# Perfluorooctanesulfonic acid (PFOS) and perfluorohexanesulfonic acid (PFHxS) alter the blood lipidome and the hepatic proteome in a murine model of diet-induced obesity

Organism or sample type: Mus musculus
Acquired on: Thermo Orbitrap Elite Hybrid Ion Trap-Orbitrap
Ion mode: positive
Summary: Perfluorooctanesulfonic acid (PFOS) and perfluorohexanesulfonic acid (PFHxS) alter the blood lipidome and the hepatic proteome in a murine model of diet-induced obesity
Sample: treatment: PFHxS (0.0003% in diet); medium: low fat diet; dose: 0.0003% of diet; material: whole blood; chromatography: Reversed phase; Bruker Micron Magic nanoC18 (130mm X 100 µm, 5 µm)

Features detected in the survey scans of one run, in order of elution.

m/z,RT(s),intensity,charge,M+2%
369.122,2567,3.7e3,-,-
419.995,2567,3.4e3,-,-
760.199,2567,3.3e3,-,-
783.166,2567,3.1e3,1,-
725.162,2567,2.9e3,-,-
652.144,2567,2.7e3,-,-
850.249,2567,2.6e3,-,-
726.163,2567,2.2e3,1,-
1001.286,2567,2.2e3,-,-
639.071,2567,1.7e3,1,-
852.248,2567,1.6e3,-,-
727.143,2567,1.4e3,-,-
595.136,2567,1.3e3,-,-
433.047,2567,1.1e3,-,-
1294.363,2567,9.9e2,1,-
581.121,2567,8.7e2,-,-
713.109,2567,8.2e2,-,-
729.140,2567,7.5e2,-,-
386.969,2567,7.3e2,-,-
786.165,2567,7.0e2,-,-
508.101,2567,6.2e2,-,-
654.141,2567,6.1e2,-,-
1003.242,2571,7.9e3,1,66
1146.325,2571,2.2e3,-,-
478.997,2571,1.7e3,-,-
355.383,2571,1.5e3,-,-
679.154,2571,1.5e3,1,-
952.216,2571,1.1e3,-,-
1024.239,2571,9.7e2,-,-
836.236,2571,9.5e2,-,-
783.572,2571,9.5e2,-,-
355.445,2571,8.6e2,-,-
367.376,2571,7.2e2,-,-
363.029,2571,6.9e2,-,-
427.073,2571,6.7e2,-,-
376.260,2571,6.4e2,-,-
498.118,2573,4.0e3,1,-
469.117,2573,2.5e3,-,-
981.277,2573,1.7e3,1,46
385.177,2573,1.5e3,-,-
762.197,2573,1.3e3,1,-
443.334,2573,9.7e2,-,-
684.007,2573,9.3e2,1,-
448.234,2573,8.1e2,-,-
551.018,2575,5.3e3,-,-
369.086,2575,5.0e3,1,-
765.155,2575,4.3e3,1,48
402.988,2575,3.2e3,-,-
368.388,2575,2.0e3,-,-
609.988,2575,1.6e3,-,-
980.277,2575,1.6e3,-,-
744.192,2575,1.6e3,-,-
593.596,2575,1.1e3,-,-
370.122,2575,8.6e2,-,-
853.248,2575,8.6e2,-,-
466.244,2575,8.4e2,-,-
595.584,2575,8.3e2,-,-
531.101,2575,8.1e2,-,-
439.125,2575,6.2e2,-,-
855.205,2577,6.9e3,1,44
741.194,2577,6.6e3,1,-
788.616,2577,2.2e3,1,-
565.565,2577,2.1e3,1,-
570.190,2577,2.1e3,1,-
383.101,2577,1.5e3,-,-
443.104,2577,1.5e3,-,-
635.127,2577,1.4e3,1,-
354.605,2577,1.3e3,-,-
634.648,2577,1.1e3,-,-
384.951,2577,1.1e3,-,-
354.562,2577,1.0e3,-,-
566.053,2577,7.3e2,-,-
355.646,2577,7.0e2,-,-
616.638,2577,6.6e2,-,-
519.102,2577,6.4e2,-,-
430.389,2577,6.1e2,-,-
401.021,2579,7.0e3,1,22
787.602,2579,4.0e3,-,-
639.627,2579,3.6e3,1,-
734.569,2579,1.3e3,1,-
545.115,2579,1.1e3,-,-
728.161,2579,8.4e2,-,-
1025.216,2579,7.4e2,-,-
419.201,2579,7.0e2,-,-
370.355,2579,6.3e2,-,-
1297.363,2579,6.2e2,-,-
366.373,2581,2.3e3,-,-
835.237,2581,1.5e3,-,-
355.451,2581,1.4e3,-,-
601.308,2581,1.1e3,1,-
354.803,2581,1.1e3,-,-
532.100,2581,1.0e3,-,-
421.217,2581,9.6e2,-,-
392.293,2581,8.5e2,-,-
776.232,2581,8.0e2,-,-
385.960,2581,7.6e2,-,-
745.190,2581,7.2e2,-,-
565.070,2585,6.2e3,-,-
413.325,2585,2.1e3,-,-
420.030,2585,1.4e3,-,-
457.349,2585,1.4e3,-,-
501.375,2585,1.3e3,-,-
361.031,2585,1.0e3,-,-
545.402,2585,7.9e2,-,-
589.428,2585,7.0e2,-,-
641.069,2585,6.7e2,-,-
492.034,2585,6.6e2,-,-
763.593,2585,6.6e2,-,-
447.099,2590,5.0e3,1,20
409.115,2590,2.1e3,-,-
387.275,2590,2.0e3,-,-
619.096,2590,1.8e3,1,-
567.068,2590,1.1e3,-,-
553.016,2590,7.2e2,-,-
582.102,2590,6.7e2,-,-
651.143,2593,5.3e3,-,-
667.175,2593,3.8e3,1,37
653.142,2593,1.9e3,-,-
576.159,2593,1.0e3,-,-
513.143,2593,8.6e2,-,-
1337.343,2593,7.9e2,-,-
562.144,2593,7.9e2,1,-
596.137,2593,7.7e2,-,-
840.441,2593,7.4e2,-,-
693.116,2593,6.6e2,-,-
365.320,2596,4.1e3,-,-
355.514,2596,1.8e3,-,-
354.583,2596,1.1e3,-,-
355.402,2596,1.1e3,-,-
821.208,2596,9.2e2,-,-
728.142,2596,8.5e2,-,-
1119.283,2596,7.6e2,-,-
1222.344,2596,7.3e2,-,-
355.573,2596,7.0e2,-,-
629.194,2599,3.7e3,-,-
714.090,2599,8.2e2,-,-
355.328,2602,1.2e3,-,-
355.666,2602,8.6e2,-,-
383.331,2604,3.8e3,1,-
354.750,2604,1.7e3,-,-
355.522,2604,1.3e3,-,-
355.383,2604,1.2e3,-,-
354.589,2604,9.2e2,-,-
366.323,2604,9.1e2,-,-
354.193,2604,8.7e2,3,-
355.653,2604,7.1e2,-,-
354.552,2605,7.8e2,-,-
1024.216,2605,7.1e2,-,-
352.959,2605,6.1e2,-,-
630.190,2609,2.4e3,-,-
354.678,2609,1.4e3,-,-
355.459,2609,1.2e3,-,-
362.341,2612,3.4e3,1,-
355.508,2612,1.3e3,-,-
354.783,2612,1.3e3,-,-
405.961,2612,1.2e3,-,-
355.558,2612,1.2e3,-,-
566.053,2612,6.6e2,-,-
354.478,2612,6.3e2,-,-
355.412,2613,1.2e3,-,-
354.629,2613,1.2e3,-,-
354.723,2613,1.0e3,-,-
787.109,2613,9.2e2,-,-
1023.216,2613,9.2e2,-,-
1073.307,2613,8.9e2,-,-
628.193,2616,7.7e3,-,-
355.468,2616,1.6e3,1,-
354.670,2616,1.5e3,-,-
355.348,2616,1.3e3,-,-
433.065,2616,9.9e2,-,-
355.667,2616,7.9e2,-,-
762.199,2616,7.8e2,-,-
745.193,2616,6.7e2,-,-
603.156,2618,1.8e3,1,-
355.498,2618,1.6e3,-,-
354.593,2618,9.6e2,-,-
485.130,2618,7.9e2,-,-
1002.286,2618,6.4e2,-,-
559.130,2619,3.6e3,1,36
355.408,2619,1.3e3,-,-
355.584,2619,1.0e3,-,-
753.173,2619,9.7e2,-,-
354.558,2619,8.3e2,-,-
354.523,2619,7.9e2,-,-
925.270,2619,7.0e2,-,-
782.187,2622,1.6e3,-,-
355.545,2622,1.4e3,-,-
414.063,2622,6.6e2,-,-
729.140,2622,6.4e2,-,-
483.133,2624,4.9e3,1,-
453.140,2624,3.2e3,-,-
353.344,2624,2.9e3,-,-
354.642,2624,1.7e3,-,-
525.375,2624,1.4e3,-,-
354.769,2624,1.3e3,-,-
786.163,2624,1.2e3,-,-
657.453,2624,1.2e3,-,-
567.270,2624,1.1e3,-,-
619.097,2624,1.0e3,1,-
354.790,2624,1.0e3,-,-
693.116,2624,8.5e2,-,-
481.349,2624,8.5e2,-,-
619.134,2624,8.4e2,-,-
355.638,2624,7.8e2,-,-
437.324,2624,7.5e2,-,-
449.121,2624,6.8e2,-,-
355.656,2624,6.6e2,-,-
383.162,2624,6.4e2,-,-
569.400,2627,1.8e3,-,-
613.428,2627,1.7e3,-,-
355.540,2627,1.4e3,-,-
355.422,2627,1.3e3,-,-
385.235,2627,1.1e3,-,-
565.565,2627,1.1e3,-,-
355.354,2627,9.5e2,-,-
924.269,2627,8.6e2,-,-
593.597,2627,7.9e2,-,-
392.293,2627,7.5e2,-,-
617.117,2627,6.9e2,-,-
539.242,2631,1.4e3,-,-
701.480,2631,9.9e2,-,-
745.506,2631,8.7e2,-,-
699.057,2631,8.2e2,-,-
549.058,2631,8.2e2,-,-
354.570,2631,8.1e2,-,-
1074.307,2631,8.0e2,-,-
508.102,2631,7.7e2,-,-
602.313,2631,7.5e2,-,-
654.143,2631,7.3e2,-,-
354.686,2634,1.2e3,-,-
355.436,2634,1.2e3,-,-
411.097,2634,1.1e3,-,-
355.598,2634,1.1e3,-,-
640.631,2634,9.7e2,-,-
836.236,2634,7.3e2,-,-
519.102,2634,6.6e2,-,-
1223.343,2634,6.3e2,-,-
983.276,2634,6.1e2,-,-
355.400,2636,1.4e3,-,-
354.646,2636,8.1e2,-,-
355.806,2636,7.9e2,-,-
355.708,2636,6.5e2,-,-
355.618,2636,6.3e2,-,-
385.177,2639,1.4e3,-,-
354.708,2639,1.4e3,-,-
355.522,2639,1.3e3,-,-
355.573,2639,1.2e3,-,-
354.798,2639,1.1e3,-,-
355.624,2639,7.3e2,-,-
802.161,2639,6.7e2,1,-
355.395,2642,9.5e2,-,-
478.190,2642,7.3e2,-,-
1173.254,2642,6.3e2,-,-
354.807,2643,2.3e3,1,-
354.717,2643,1.3e3,-,-
354.620,2643,1.2e3,-,-
352.959,2643,6.1e2,-,-
355.377,2644,1.5e3,-,-
355.612,2644,6.9e2,-,-
354.755,2648,1.1e3,-,-
361.067,2648,1.1e3,-,-
801.160,2648,1.0e3,-,-
859.164,2648,1.0e3,-,-
560.131,2648,8.2e2,-,-
654.143,2648,6.6e2,-,-
430.389,2648,6.1e2,-,-
353.344,2649,3.0e3,-,-
355.566,2649,1.1e3,-,-
355.346,2649,9.2e2,3,-
582.103,2649,6.6e2,-,-
417.040,2651,5.4e3,-,-
355.532,2651,1.7e3,1,-
704.211,2651,8.1e2,-,-
354.550,2651,8.1e2,-,-
355.648,2651,7.0e2,-,-
1222.344,2651,6.7e2,-,-
397.274,2655,1.8e3,1,-
527.158,2655,1.6e3,1,-
354.741,2655,1.3e3,-,-
354.584,2655,1.2e3,-,-
354.193,2655,1.1e3,-,-
457.349,2655,9.8e2,-,-
355.632,2655,6.4e2,-,-
363.250,2657,3.9e3,-,-
354.663,2657,1.8e3,-,-
355.440,2657,1.6e3,-,-
355.416,2657,1.3e3,-,-
354.771,2657,1.3e3,-,-
354.656,2658,1.3e3,-,-
354.631,2658,1.1e3,-,-
355.577,2658,9.4e2,1,-
354.710,2661,1.8e3,-,-
354.808,2661,1.7e3,-,-
354.701,2661,1.3e3,-,-
355.395,2661,1.0e3,-,-
355.539,2661,9.8e2,-,-
355.367,2661,9.6e2,-,-
355.502,2664,1.5e3,-,-
355.606,2664,1.4e3,-,-
354.578,2664,1.1e3,-,-
354.759,2664,1.0e3,-,-
354.533,2664,8.1e2,-,-
356.505,2664,6.6e2,-,-
389.112,2665,2.3e3,-,-
354.694,2665,2.1e3,-,-
355.451,2665,1.7e3,-,-
354.777,2665,1.1e3,-,-
355.380,2665,1.1e3,-,-
354.637,2665,1.0e3,-,-
355.690,2665,7.3e2,-,-
373.104,2666,7.5e3,-,-
354.748,2666,1.3e3,-,-
355.340,2666,1.3e3,-,-
354.792,2666,1.2e3,-,-
354.615,2666,1.1e3,-,-
375.102,2666,9.6e2,-,-
355.592,2666,8.3e2,-,-
356.519,2666,7.5e2,-,-
354.521,2666,6.8e2,-,-
355.747,2666,6.0e2,-,-
355.409,2668,2.0e3,-,-
354.729,2668,1.6e3,-,-
354.545,2668,1.3e3,-,-
355.570,2668,1.2e3,-,-
355.334,2670,1.8e3,3,-
649.123,2670,8.1e2,-,-
356.335,2670,8.0e2,-,-
355.643,2670,7.1e2,-,-
628.193,2672,8.6e3,1,32
354.588,2672,1.2e3,-,-
355.358,2672,1.1e3,-,-
354.797,2672,9.8e2,-,-
385.960,2672,7.5e2,-,-
354.478,2672,7.2e2,-,-
603.156,2675,1.2e3,-,-
354.633,2675,1.2e3,-,-
354.643,2675,1.2e3,-,-
355.352,2675,1.1e3,-,-
442.011,2675,1.1e3,-,-
354.784,2675,1.1e3,-,-
760.199,2675,8.9e2,-,-
766.157,2675,8.2e2,-,-
354.527,2675,6.7e2,-,-
800.181,2679,5.2e3,-,-
801.180,2679,4.6e3,-,-
713.090,2679,1.5e3,-,-
803.179,2679,1.0e3,-,-
765.155,2679,9.1e2,-,-
1099.255,2679,8.0e2,-,-
1294.362,2679,7.1e2,-,-
801.160,2679,6.9e2,1,-
353.344,2684,3.8e3,-,-
383.044,2684,9.7e2,-,-
384.042,2684,6.5e2,-,-
654.142,2688,5.0e3,-,-
428.523,2693,7.6e2,-,-
713.161,2693,7.4e2,-,-
428.509,2693,6.8e2,-,-
429.660,2696,9.8e2,-,-
429.439,2696,9.4e2,-,-
354.686,2696,8.8e2,-,-
355.525,2696,7.6e2,-,-
428.599,2696,6.3e2,-,-
469.117,2698,2.0e3,-,-
429.674,2701,6.2e2,-,-
723.142,2705,7.5e2,-,-
362.341,2707,4.5e3,1,-
852.247,2707,1.4e3,-,-
777.231,2707,1.0e3,-,-
393.298,2707,1.0e3,-,-
458.083,2707,6.9e2,-,-
535.005,2707,6.4e2,-,-
799.181,2710,8.2e3,-,-
596.136,2710,8.5e2,-,-
728.161,2710,7.5e2,-,-
802.179,2711,2.0e3,-,-
1333.344,2711,1.4e3,-,-
355.570,2711,8.3e2,-,-
778.210,2713,1.7e3,1,41
1295.363,2713,1.1e3,-,-
1099.255,2713,8.3e2,-,-
437.323,2713,6.9e2,-,-
481.349,2714,1.1e3,-,-
355.529,2714,1.1e3,-,-
429.604,2714,8.5e2,-,-
567.269,2717,2.0e3,1,-
385.177,2717,1.5e3,-,-
525.375,2717,1.1e3,-,-
628.512,2717,9.8e2,-,-
354.711,2717,9.1e2,-,-
385.117,2717,8.8e2,-,-
796.553,2717,6.4e2,-,-
850.249,2719,2.2e3,-,-
569.401,2719,1.8e3,-,-
355.339,2719,1.0e3,-,-
392.293,2719,1.0e3,-,-
1223.342,2719,9.2e2,-,-
495.265,2719,8.0e2,-,-
402.987,2722,3.2e3,-,-
371.065,2722,2.9e3,-,-
